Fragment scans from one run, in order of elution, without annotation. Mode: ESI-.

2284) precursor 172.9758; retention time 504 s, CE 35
154.9464 ... 999; 132.9832 ... 622; 172.9759 ... 522; 74.9925 ... 309; 90.9701 ... 114; 132.0555 ... 52

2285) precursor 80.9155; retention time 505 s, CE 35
80.9156 ... 999; 65.0133 ... 19

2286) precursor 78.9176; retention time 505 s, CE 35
78.9176 ... 999; 78.9656 ... 11

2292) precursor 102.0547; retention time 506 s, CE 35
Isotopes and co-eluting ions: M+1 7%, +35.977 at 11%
102.0548 ... 999; 73.0282 ... 631; 61.9871 ... 72; 85.9992 ... 38; 75.9934 ... 38

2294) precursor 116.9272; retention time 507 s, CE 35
116.9273 ... 999; 99.9245 ... 192; 90.0086 ... 26; 73.0283 ... 25

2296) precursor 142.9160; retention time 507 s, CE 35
76.9901 ... 999; 80.9154 ... 249; 99.9244 ... 176; 101.0706 ... 93; 137.8396 ... 70; 75.8756 ... 69; 87.0969 ... 67; 64.9654 ... 63; 104.0622 ... 63; 126.9266 ... 62; 87.9393 ... 62; 91.0515 ... 60; 83.0588 ... 55

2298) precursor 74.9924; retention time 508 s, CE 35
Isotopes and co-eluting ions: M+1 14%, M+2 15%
74.9925 ... 999; 59.9660 ... 9

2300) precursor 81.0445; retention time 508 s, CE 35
80.9156 ... 999; 81.0445 ... 21; 80.9639 ... 16

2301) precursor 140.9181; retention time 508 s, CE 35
74.9925 ... 999; 63.9612 ... 56; 78.9177 ... 45

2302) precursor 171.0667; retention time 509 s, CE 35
171.0668 ... 999; 96.9589 ... 554; 65.0133 ... 538; 144.0556 ... 491; 89.0132 ... 322; 105.0446 ... 262; 130.0401 ... 235; 80.9156 ... 198; 127.0755 ... 161; 106.0400 ... 110; 129.0447 ... 105; 81.0447 ... 95; 127.1117 ... 68; 72.8877 ... 68

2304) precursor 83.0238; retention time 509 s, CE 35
83.0238 ... 999; 66.9580 ... 47; 65.0133 ... 12; 63.9684 ... 6; 52.0659 ... 6; 74.9044 ... 6; 63.9857 ... 5

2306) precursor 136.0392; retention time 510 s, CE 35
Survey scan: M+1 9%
78.9177 ... 999; 136.0394 ... 890; 92.0492 ... 572; 96.0314 ... 363; 118.0397 ... 328; 77.9643 ... 295; 66.0337 ... 292; 93.0445 ... 265; 109.0396 ... 250; 106.0398 ... 238; 67.0289 ... 224; 63.9612 ... 208; 108.9388 ... 205; 107.0535 ... 186

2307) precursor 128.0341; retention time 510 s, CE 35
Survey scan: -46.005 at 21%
128.0342 ... 999; 79.9560 ... 54; 82.0286 ... 46; 107.0518 ... 23; 59.0875 ... 23; 63.9803 ... 23; 75.9439 ... 22; 67.9203 ... 21; 58.0383 ... 19

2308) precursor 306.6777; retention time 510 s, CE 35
306.6779 ... 999; 80.9156 ... 685; 78.9176 ... 336; 216.2065 ... 58

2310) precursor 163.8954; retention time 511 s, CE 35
78.9176 ... 999; 61.9871 ... 486; 163.8956 ... 157; 120.0444 ... 68

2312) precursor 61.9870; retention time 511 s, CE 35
61.9871 ... 999; 61.9951 ... 200

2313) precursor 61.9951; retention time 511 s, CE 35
61.9871 ... 999; 61.9951 ... 190

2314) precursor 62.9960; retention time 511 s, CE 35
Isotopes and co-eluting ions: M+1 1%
62.9961 ... 999; 60.9918 ... 5

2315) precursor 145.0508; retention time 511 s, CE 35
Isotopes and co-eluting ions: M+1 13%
118.0399 ... 999; 145.0511 ... 402; 77.0132 ... 134; 64.0181 ... 110; 100.9248 ... 91; 67.8889 ... 57; 95.0713 ... 56

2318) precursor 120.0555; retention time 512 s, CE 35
120.0555 ... 999; 80.9155 ... 91; 61.9871 ... 63; 79.0289 ... 42; 65.0133 ... 30; 73.0500 ... 27; 66.9084 ... 26; 67.0521 ... 24; 65.9972 ... 23; 69.9952 ... 21

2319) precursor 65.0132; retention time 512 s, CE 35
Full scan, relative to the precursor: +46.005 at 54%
65.0133 ... 999; 64.0054 ... 26; 64.9690 ... 20; 64.9785 ... 8

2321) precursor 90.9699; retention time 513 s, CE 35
90.9701 ... 999; 74.9895 ... 176; 50.0024 ... 140; 64.0180 ... 36; 75.9610 ... 30; 59.9660 ... 24; 65.0133 ... 10

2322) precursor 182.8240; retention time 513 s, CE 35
182.8241 ... 999; 80.9156 ... 584; 78.9176 ... 564

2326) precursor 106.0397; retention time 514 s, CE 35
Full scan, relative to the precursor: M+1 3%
106.0399 ... 999; 65.0133 ... 150; 64.0181 ... 111; 59.9953 ... 63; 91.8860 ... 6

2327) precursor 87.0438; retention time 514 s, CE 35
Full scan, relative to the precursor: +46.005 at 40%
87.0439 ... 999; 69.6693 ... 51; 79.4957 ... 47; 69.6718 ... 46; 72.7328 ... 46; 69.6978 ... 44; 67.2063 ... 43; 59.9970 ... 39; 59.6308 ... 39; 50.3519 ... 38; 63.5333 ... 35

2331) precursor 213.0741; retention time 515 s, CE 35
213.0779 ... 999; 64.9690 ... 223; 149.1154 ... 122; 63.9612 ... 113; 147.0997 ... 72; 142.0041 ... 48; 93.0527 ... 41; 141.0005 ... 37; 92.0493 ... 27; 136.0428 ... 26; 157.0150 ... 25; 156.0115 ... 18; 148.1122 ... 17; 137.0463 ... 15

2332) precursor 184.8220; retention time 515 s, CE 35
80.9156 ... 999; 184.8222 ... 917

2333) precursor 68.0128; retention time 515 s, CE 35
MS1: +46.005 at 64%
68.0130 ... 999; 50.0024 ... 417; 65.9973 ... 33

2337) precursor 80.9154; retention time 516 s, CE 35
80.9156 ... 999

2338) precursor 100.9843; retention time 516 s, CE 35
74.9925 ... 999; 56.9945 ... 705; 60.9920 ... 323; 58.0286 ... 215; 74.9673 ... 169; 63.9692 ... 163; 96.9204 ... 154; 100.9813 ... 146

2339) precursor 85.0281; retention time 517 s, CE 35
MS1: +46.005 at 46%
85.0282 ... 999; 68.9551 ... 173; 63.9618 ... 115

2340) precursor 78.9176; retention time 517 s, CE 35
78.9176 ... 999

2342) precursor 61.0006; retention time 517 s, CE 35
60.9918 ... 999

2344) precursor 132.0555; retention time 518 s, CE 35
91.0289 ... 999; 132.0556 ... 941; 67.0289 ... 676; 105.0445 ... 313; 81.0446 ... 237; 65.0132 ... 153; 93.0001 ... 86; 64.0181 ... 68; 74.9925 ... 57; 77.0132 ... 53

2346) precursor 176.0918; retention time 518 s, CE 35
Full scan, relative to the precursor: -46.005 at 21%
82.0650 ... 999; 176.0920 ... 861; 78.9176 ... 745; 144.0656 ... 169; 134.0712 ... 144; 97.9300 ... 142; 126.0549 ... 116; 114.0550 ... 94; 149.0348 ... 82; 134.0347 ... 79; 105.0446 ... 78; 88.0392 ... 69; 81.0445 ... 66; 106.0398 ... 61

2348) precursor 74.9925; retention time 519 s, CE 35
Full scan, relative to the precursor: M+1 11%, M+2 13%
74.9925 ... 999; 59.9660 ... 10

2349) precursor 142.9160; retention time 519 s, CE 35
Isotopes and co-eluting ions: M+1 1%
80.9155 ... 999; 76.9901 ... 482; 117.0084 ... 182; 126.9295 ... 163

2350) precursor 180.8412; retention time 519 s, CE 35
180.8412 ... 999; 78.9177 ... 708; 99.9246 ... 188; 74.9926 ... 54; 80.9156 ... 44

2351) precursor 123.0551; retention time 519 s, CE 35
81.0446 ... 999; 123.0553 ... 746; 82.0286 ... 258; 58.0286 ... 175; 64.0180 ... 96; 82.0399 ... 70; 106.0571 ... 65; 70.9662 ... 62

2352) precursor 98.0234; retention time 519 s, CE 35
98.0235 ... 999; 95.9790 ... 50; 50.0226 ... 38

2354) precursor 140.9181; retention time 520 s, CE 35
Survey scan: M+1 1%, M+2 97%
74.9926 ... 999; 78.9177 ... 380; 63.9613 ... 151; 80.9568 ... 121

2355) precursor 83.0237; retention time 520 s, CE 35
83.0238 ... 999; 66.9579 ... 17; 68.0004 ... 9

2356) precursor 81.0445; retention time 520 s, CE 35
80.9156 ... 999

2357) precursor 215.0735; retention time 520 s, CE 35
215.0736 ... 999; 66.9648 ... 212; 149.1154 ... 121; 65.9570 ... 111; 147.0999 ... 71; 93.0526 ... 46; 143.9998 ... 46; 144.0081 ... 46; 142.9963 ... 43; 138.0385 ... 27; 159.0107 ... 26; 78.9176 ... 26; 92.0494 ... 23; 148.9610 ... 18

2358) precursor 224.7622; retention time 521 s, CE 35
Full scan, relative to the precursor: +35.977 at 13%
224.7624 ... 999; 80.9156 ... 88; 78.9176 ... 28

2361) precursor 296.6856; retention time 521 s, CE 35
296.6868 ... 999; 80.9156 ... 370; 78.9176 ... 322

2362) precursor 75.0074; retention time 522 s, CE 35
59.9660 ... 999

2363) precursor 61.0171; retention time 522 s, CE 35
60.9919 ... 999

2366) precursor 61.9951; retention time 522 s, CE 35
61.9871 ... 999; 61.9952 ... 257

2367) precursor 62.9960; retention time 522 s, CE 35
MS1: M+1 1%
62.9961 ... 999

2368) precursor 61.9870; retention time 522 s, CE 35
61.9871 ... 999; 61.9951 ... 257

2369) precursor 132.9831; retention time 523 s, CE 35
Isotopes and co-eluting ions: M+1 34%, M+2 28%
132.9832 ... 999; 93.0001 ... 216; 65.0133 ... 99; 74.9926 ... 79; 91.0289 ... 57; 66.0085 ... 44; 74.9896 ... 42; 106.0399 ... 32; 92.0323 ... 25; 81.0446 ... 20; 115.0208 ... 17; 82.0398 ... 16; 72.8947 ... 16

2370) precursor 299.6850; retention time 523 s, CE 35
220.7663 ... 999; 299.6848 ... 117; 78.9176 ... 45

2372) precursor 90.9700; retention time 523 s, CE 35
90.9701 ... 999; 74.9895 ... 195; 50.0024 ... 131; 64.0181 ... 34; 75.9610 ... 27; 59.9661 ... 25; 59.0127 ... 14; 70.0465 ... 9

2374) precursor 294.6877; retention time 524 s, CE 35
294.6885 ... 999; 78.9176 ... 443; 80.9156 ... 217

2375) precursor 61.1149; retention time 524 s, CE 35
60.9918 ... 999

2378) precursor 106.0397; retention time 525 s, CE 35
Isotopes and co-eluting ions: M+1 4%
106.0398 ... 999; 65.0133 ... 142; 64.0180 ... 107; 59.9953 ... 78; 69.0294 ... 6; 65.9702 ... 6

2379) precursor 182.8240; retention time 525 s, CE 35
182.8241 ... 999; 80.9156 ... 586; 78.9176 ... 566

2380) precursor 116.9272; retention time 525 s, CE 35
116.9274 ... 999; 99.9246 ... 186; 90.0085 ... 80; 73.0283 ... 49; 66.9749 ... 10; 82.1082 ... 10; 57.0333 ... 10; 55.9038 ... 9

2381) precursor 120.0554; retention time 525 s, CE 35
120.0556 ... 999; 80.9156 ... 124; 79.0289 ... 51; 65.0132 ... 28; 97.0059 ... 15; 75.9013 ... 14; 72.0205 ... 13

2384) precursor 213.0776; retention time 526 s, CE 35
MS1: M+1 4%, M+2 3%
213.0779 ... 999; 64.9690 ... 212; 149.1155 ... 125; 63.9612 ... 98; 147.0998 ... 73; 142.0041 ... 48; 93.0527 ... 35; 141.0005 ... 34; 92.0493 ... 27; 136.0427 ... 24; 157.0152 ... 23; 65.9684 ... 19; 137.0462 ... 15; 156.0115 ... 14

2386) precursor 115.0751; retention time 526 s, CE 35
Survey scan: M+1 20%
115.0752 ... 999; 74.9925 ... 138; 71.0491 ... 104; 71.0126 ... 92; 73.0395 ... 75; 59.0125 ... 62; 62.9655 ... 49; 57.0564 ... 48; 54.0136 ... 48; 110.9469 ... 47; 57.0125 ... 46; 58.0314 ... 41

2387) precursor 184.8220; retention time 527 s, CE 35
80.9156 ... 999; 184.8221 ... 898

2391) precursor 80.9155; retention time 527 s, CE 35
80.9156 ... 999

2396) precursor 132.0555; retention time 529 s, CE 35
91.0289 ... 999; 132.0556 ... 999; 67.0289 ... 809; 105.0446 ... 361; 65.0133 ... 181; 81.0445 ... 173; 77.0133 ... 85; 64.0181 ... 74; 93.0001 ... 61; 105.0483 ... 47; 50.0024 ... 45; 66.0085 ... 44; 125.9429 ... 41

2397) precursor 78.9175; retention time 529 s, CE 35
78.9176 ... 999

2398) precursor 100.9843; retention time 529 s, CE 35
74.9926 ... 999; 56.9945 ... 738; 60.9920 ... 265; 58.0287 ... 248; 75.8912 ... 180; 80.9598 ... 172

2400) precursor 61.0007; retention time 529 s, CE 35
60.9919 ... 999

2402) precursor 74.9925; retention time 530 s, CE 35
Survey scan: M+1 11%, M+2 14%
74.9925 ... 999; 59.9661 ... 5

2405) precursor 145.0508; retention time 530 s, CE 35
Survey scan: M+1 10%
118.0399 ... 999; 145.0508 ... 375; 77.0134 ... 94; 65.0134 ... 76; 115.0131 ... 60; 131.1143 ... 49; 121.1530 ... 46

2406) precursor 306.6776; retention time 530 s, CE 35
306.6777 ... 999; 80.9156 ... 660; 78.9176 ... 361; 202.8206 ... 53

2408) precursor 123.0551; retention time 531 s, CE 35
81.0446 ... 999; 123.0553 ... 920; 82.0286 ... 306; 58.0286 ... 172; 64.0181 ... 140; 65.0132 ... 92; 96.0443 ... 90; 60.9919 ... 81; 82.0396 ... 62; 95.0601 ... 59; 63.9507 ... 58; 63.9526 ... 58; 96.0842 ... 55; 80.9759 ... 53

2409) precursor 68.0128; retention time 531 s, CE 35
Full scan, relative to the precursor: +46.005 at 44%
68.0129 ... 999; 50.0024 ... 351; 65.9972 ... 32

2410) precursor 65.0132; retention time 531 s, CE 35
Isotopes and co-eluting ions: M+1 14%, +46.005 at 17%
65.0133 ... 999; 64.0055 ... 25; 64.9692 ... 10; 63.9612 ... 7

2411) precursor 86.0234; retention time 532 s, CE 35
86.0235 ... 999; 66.3773 ... 137; 50.2260 ... 119; 75.8454 ... 119; 58.4929 ... 110; 68.4543 ... 110; 74.7890 ... 98; 55.2466 ... 90

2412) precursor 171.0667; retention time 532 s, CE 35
171.0668 ... 999; 144.0557 ... 410; 65.0133 ... 345; 105.0448 ... 299; 80.9156 ... 268; 96.9588 ... 246; 89.0133 ... 183; 130.0400 ... 163; 127.0754 ... 129; 149.0331 ... 82; 106.0398 ... 56; 129.0447 ... 53; 107.9312 ... 53; 63.9637 ... 44

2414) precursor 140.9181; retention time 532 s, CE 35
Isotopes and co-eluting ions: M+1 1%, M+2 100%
74.9925 ... 999; 78.9175 ... 199; 62.9047 ... 97; 77.0220 ... 86; 83.9431 ... 81

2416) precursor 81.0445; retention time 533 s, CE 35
80.9156 ... 999

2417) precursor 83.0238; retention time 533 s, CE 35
83.0238 ... 999; 66.9580 ... 24; 65.0133 ... 7

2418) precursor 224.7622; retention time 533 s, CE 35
224.7623 ... 999; 80.9155 ... 83; 78.9176 ... 30

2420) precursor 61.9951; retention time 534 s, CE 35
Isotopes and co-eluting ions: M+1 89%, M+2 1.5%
61.9871 ... 999; 61.9951 ... 238

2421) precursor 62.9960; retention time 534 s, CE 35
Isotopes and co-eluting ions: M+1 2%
62.9961 ... 999

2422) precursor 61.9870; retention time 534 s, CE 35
61.9871 ... 999; 61.9952 ... 238

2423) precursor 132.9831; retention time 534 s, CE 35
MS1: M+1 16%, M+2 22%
132.9833 ... 999; 93.0001 ... 163; 66.0085 ... 99; 74.9925 ... 86; 65.0132 ... 48; 91.0289 ... 39; 106.0399 ... 38; 74.9895 ... 29; 92.0323 ... 17; 105.0447 ... 12; 106.0479 ... 11; 130.9574 ... 11; 92.0204 ... 10

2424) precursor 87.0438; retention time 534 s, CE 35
87.0439 ... 999; 69.8153 ... 54; 64.2724 ... 54; 52.2668 ... 49; 69.5191 ... 47; 59.9683 ... 46; 51.5987 ... 45; 59.5258 ... 45

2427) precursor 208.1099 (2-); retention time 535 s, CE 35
208.1099 ... 999; 357.2071 ... 220; 80.9156 ... 174; 358.2099 ... 50; 398.2094 ... 43; 301.2169 ... 37; 199.1047 ... 33; 115.0026 ... 28; 222.0704 ... 24; 378.1411 ... 23; 339.1961 ... 23; 217.1156 ... 22; 222.0812 ... 21; 92.8826 ... 21

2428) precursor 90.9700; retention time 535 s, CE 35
90.9701 ... 999; 74.9895 ... 191; 50.0024 ... 182; 64.0180 ... 44; 75.9609 ... 28; 59.9660 ... 25; 65.0132 ... 18; 64.0055 ... 10; 67.9608 ... 9

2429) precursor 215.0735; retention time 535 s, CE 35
215.0735 ... 999; 66.9648 ... 209; 149.1154 ... 150; 65.9570 ... 112; 147.0998 ... 75; 142.9963 ... 48; 143.9998 ... 44; 93.0527 ... 43; 144.0079 ... 40; 138.0385 ... 31; 148.9608 ... 27; 92.0494 ... 27; 159.0107 ... 21; 139.0420 ... 18

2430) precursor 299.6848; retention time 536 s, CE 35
220.7663 ... 999; 299.6849 ... 129; 78.9176 ... 48

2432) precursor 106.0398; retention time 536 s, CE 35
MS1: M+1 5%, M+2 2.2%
106.0399 ... 999; 65.0133 ... 141; 64.0180 ... 113; 59.9953 ... 46; 79.0289 ... 6

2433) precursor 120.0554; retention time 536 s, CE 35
120.0555 ... 999; 80.9155 ... 145; 79.0287 ... 39; 75.8861 ... 28; 68.9622 ... 25; 65.0132 ... 24; 96.0750 ... 22

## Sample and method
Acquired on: Q Exactive
Study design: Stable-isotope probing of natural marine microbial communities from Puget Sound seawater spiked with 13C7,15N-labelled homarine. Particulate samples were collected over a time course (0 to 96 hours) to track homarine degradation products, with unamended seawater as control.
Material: marine particulate matter on filter
Latitude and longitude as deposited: 48.15 N, 123.01 W
Setting: Puget Sound seawater, 8 m depth, summer
Time: 0 hours
Treatment: 13C7,15N-labelled homarine
Dose: 90 nM
Method: HILIC negative mode DDA
Study: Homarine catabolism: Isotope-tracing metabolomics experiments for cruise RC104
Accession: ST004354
